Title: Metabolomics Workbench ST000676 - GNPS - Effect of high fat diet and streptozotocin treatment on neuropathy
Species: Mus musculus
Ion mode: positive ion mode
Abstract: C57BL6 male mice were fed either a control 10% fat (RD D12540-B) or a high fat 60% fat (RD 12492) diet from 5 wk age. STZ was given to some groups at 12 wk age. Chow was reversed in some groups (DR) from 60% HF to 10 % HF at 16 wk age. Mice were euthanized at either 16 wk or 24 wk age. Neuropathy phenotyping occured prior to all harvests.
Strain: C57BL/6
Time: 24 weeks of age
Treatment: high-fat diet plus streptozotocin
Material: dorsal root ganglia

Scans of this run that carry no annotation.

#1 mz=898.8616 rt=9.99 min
++++, >50%: 508.5832, 601.5129, 600.5092, 881.7549
+++, 15-50%: 599.5042
++, 4-15%: 603.5276, 598.4948, 602.5221, 863.7434

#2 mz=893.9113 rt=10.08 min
++++, >50%: 858.7182, 828.6647, 825.6967, 549.4889
+++, 15-50%: 548.4852, 576.3798, 88.1144, 858.6840, 828.7025, 858.7698

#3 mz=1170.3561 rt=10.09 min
++++, >50%: 1170.3457
+++, 15-50%: 508.5816
++, 4-15%: 522.5988, 535.6028
+, <4%: 534.5993, 536.5939, 534.5853, 536.6201, 59.0621, 927.7326

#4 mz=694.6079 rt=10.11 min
++++, >50%: 579.5366, 694.6130
++, 4-15%: 677.5846, 676.6509, 471.3749, 676.6941, 457.3742, 677.6711, 636.6852
+, <4%: 414.2715

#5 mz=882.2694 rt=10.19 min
++++, >50%: 578.8190, 599.5013, 577.8168, 579.8298
+++, 15-50%: 609.8723, 610.8735, 600.5152, 543.4698, 580.8326, 611.8752

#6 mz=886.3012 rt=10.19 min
++++, >50%: 886.3022, 581.8387
+++, 15-50%: 613.8928
++, 4-15%: 580.8317, 582.8438
+, <4%: 612.8776, 614.9020

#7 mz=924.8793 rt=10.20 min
++++, >50%: 603.5283, 602.5253, 907.7714, 627.5325
+++, 15-50%: 625.5135, 601.5206, 624.5082, 626.5234, 534.6006
++, 4-15%: 576.5066

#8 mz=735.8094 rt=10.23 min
++++, >50%: 648.7007
+++, 15-50%: 735.8085
++, 4-15%: 88.1123
+, <4%: 184.0726

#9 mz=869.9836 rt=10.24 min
++++, >50%: 851.8496, 573.4709, 184.0755
+++, 15-50%: 601.5039, 599.5081, 598.4822, 591.6476, 573.5324, 88.1046, 522.5964

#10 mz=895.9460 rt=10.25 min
++++, >50%: 551.5059
+++, 15-50%: 623.5027, 879.7487
++, 4-15%: 599.5030, 311.2314, 836.6162, 550.4894, 836.6620
+, <4%: 598.4734, 878.7869

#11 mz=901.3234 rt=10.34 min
++++, >50%: 601.5206, 602.5229, 603.5314
+++, 15-50%: 604.5394, 578.5218, 579.5286, 901.3274, 883.7762, 884.7801, 600.5078

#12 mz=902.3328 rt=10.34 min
++++, >50%: 602.5201, 902.3277
+++, 15-50%: 604.5382, 603.5314, 601.5180, 597.8624
++, 4-15%: 605.5440, 613.8901, 885.7850, 579.5297

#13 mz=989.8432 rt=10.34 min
++++, >50%: 989.8304, 929.7112
+++, 15-50%: 929.7565, 904.7950, 930.7093
++, 4-15%: 575.5056, 537.6213, 869.7009, 855.7470, 929.7939

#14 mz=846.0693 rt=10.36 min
++++, >50%: 549.4977, 661.6133, 536.6157, 184.0723
+++, 15-50%: 547.4658, 827.7134, 601.5331, 575.4738, 661.5884, 829.7430

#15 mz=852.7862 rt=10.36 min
++++, >50%: 852.7893
+++, 15-50%: 578.5158, 579.5136, 577.5098
++, 4-15%: 553.5110, 554.5171, 576.5043, 552.5041, 580.5325, 555.5199

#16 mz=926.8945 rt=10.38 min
++++, >50%: 536.6151
+++, 15-50%: 605.5428, 604.5405
++, 4-15%: 909.7872, 627.5309, 626.5256, 603.5347
+, <4%: 625.5190

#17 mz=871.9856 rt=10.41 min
++++, >50%: 184.0735, 575.5083
+++, 15-50%: 577.5072, 855.7849, 687.6369, 854.7598, 551.4920, 686.6344, 593.6277, 593.6895

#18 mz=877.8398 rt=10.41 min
++++, >50%: 578.5179, 577.5125, 603.5284, 604.5316, 579.5269, 580.5300, 576.5092
+++, 15-50%: 602.5243, 860.7737, 575.5038

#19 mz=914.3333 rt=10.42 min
++++, >50%: 914.3318
+++, 15-50%: 610.8753, 609.8691, 611.8819, 612.8881
++, 4-15%: 613.8939, 608.8626

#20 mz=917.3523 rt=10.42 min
++++, >50%: 917.3508, 612.8871, 613.8941
+++, 15-50%: 611.8818
++, 4-15%: 614.8976

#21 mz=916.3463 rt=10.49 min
++++, >50%: 916.3470
+++, 15-50%: 611.8821, 612.8887, 613.8947
++, 4-15%: 610.8754, 616.5399
+, <4%: 602.5273, 618.5576, 617.5499, 614.9003

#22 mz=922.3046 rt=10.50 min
++++, >50%: 922.3093
+, <4%: 88.1120, 617.9038, 616.8942, 615.8957, 919.3466, 613.8987, 633.8613

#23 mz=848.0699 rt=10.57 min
++++, >50%: 575.5052, 548.4785, 549.4926
+++, 15-50%: 576.5096, 551.5087, 550.5023, 574.4836, 549.5135, 662.6357, 577.5291

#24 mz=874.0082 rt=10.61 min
++++, >50%: 184.0723, 575.5090, 576.5089
+++, 15-50%: 601.5192, 600.5052, 577.5259, 689.6458, 602.5255, 574.4931, 599.5082

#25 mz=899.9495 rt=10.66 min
++++, >50%: 602.5255, 600.5082, 601.5221
+++, 15-50%: 882.7708, 599.5080, 603.5316
++, 4-15%: 578.5226, 604.5455, 864.7585, 626.5176

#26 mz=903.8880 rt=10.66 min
++++, >50%: 604.5396, 603.5363, 602.5255, 606.5554
+++, 15-50%: 601.5217, 605.5543, 886.8011
++, 4-15%: 630.5583, 868.7872, 900.9352

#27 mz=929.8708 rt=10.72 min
++++, >50%: 630.5581, 629.5519, 912.8171
+++, 15-50%: 632.5704, 628.5410, 602.5251, 604.5388, 606.5574, 631.5651, 601.5217

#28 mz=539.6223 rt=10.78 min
++++, >50%: 301.3305, 300.3275

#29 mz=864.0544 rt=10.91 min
++++, >50%: 564.5463, 590.5609, 563.5425
+++, 15-50%: 589.5581, 846.8002, 578.5245
++, 4-15%: 577.5217, 604.5413, 566.5634, 592.5823

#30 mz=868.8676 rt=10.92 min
++++, >50%: 581.5435, 580.5405
+++, 15-50%: 579.5361
++, 4-15%: 590.6595

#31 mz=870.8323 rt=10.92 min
++++, >50%: 870.8293
+++, 15-50%: 582.5469, 581.5443, 583.5520
++, 4-15%: 592.6760, 580.5419, 591.6701, 685.6210, 184.0720
+, <4%: 579.5422

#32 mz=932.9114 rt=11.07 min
++++, >50%: 633.5840, 603.5358, 631.5688
+++, 15-50%: 605.5531, 635.6040, 659.5980
++, 4-15%: 575.5055, 661.6177, 592.6821, 915.8505

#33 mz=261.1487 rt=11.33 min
++++, >50%: 201.0552, 98.9752
+++, 15-50%: 159.0344, 99.9778
++, 4-15%: 220.1457, 160.9856, 139.9986, 142.0241, 141.0033

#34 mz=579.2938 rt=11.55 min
++++, >50%: 301.1420
+++, 15-50%: 579.2963

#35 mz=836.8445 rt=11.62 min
++++, >50%: 836.8550
+++, 15-50%: 563.5731
++, 4-15%: 777.6036, 651.5276, 777.5759, 535.5500, 653.6111, 563.4985
+, <4%: 651.5661, 778.6220

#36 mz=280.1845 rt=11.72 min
++++, >50%: 149.0228, 150.0261
+++, 15-50%: 206.0895
++, 4-15%: 205.0859, 121.0284
+, <4%: 122.0307

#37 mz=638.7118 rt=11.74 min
++++, >50%: 357.3919, 638.7118
+++, 15-50%: 358.3941, 356.3916
+, <4%: 339.3735, 357.4254

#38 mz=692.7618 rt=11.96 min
++++, >50%: 692.7673
+++, 15-50%: 414.2715, 577.5220, 413.2675
++, 4-15%: 301.1418, 302.1448, 282.3158, 300.3263
+, <4%: 286.3123, 328.3584

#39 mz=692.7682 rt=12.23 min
++++, >50%: 692.7665, 328.3582
+++, 15-50%: 414.2708, 577.5203, 413.2677, 356.3888
++, 4-15%: 301.1416, 302.1438, 370.4065
+, <4%: 538.5949

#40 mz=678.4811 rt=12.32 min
++++, >50%: 678.4834, 356.3896
++, 4-15%: 661.4550
+, <4%: 563.5259, 291.2309

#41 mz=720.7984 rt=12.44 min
++++, >50%: 720.7980, 356.3891
+++, 15-50%: 605.5508
++, 4-15%: 300.3263
+, <4%: 579.5307, 340.3941, 314.3433, 272.2939, 338.3767
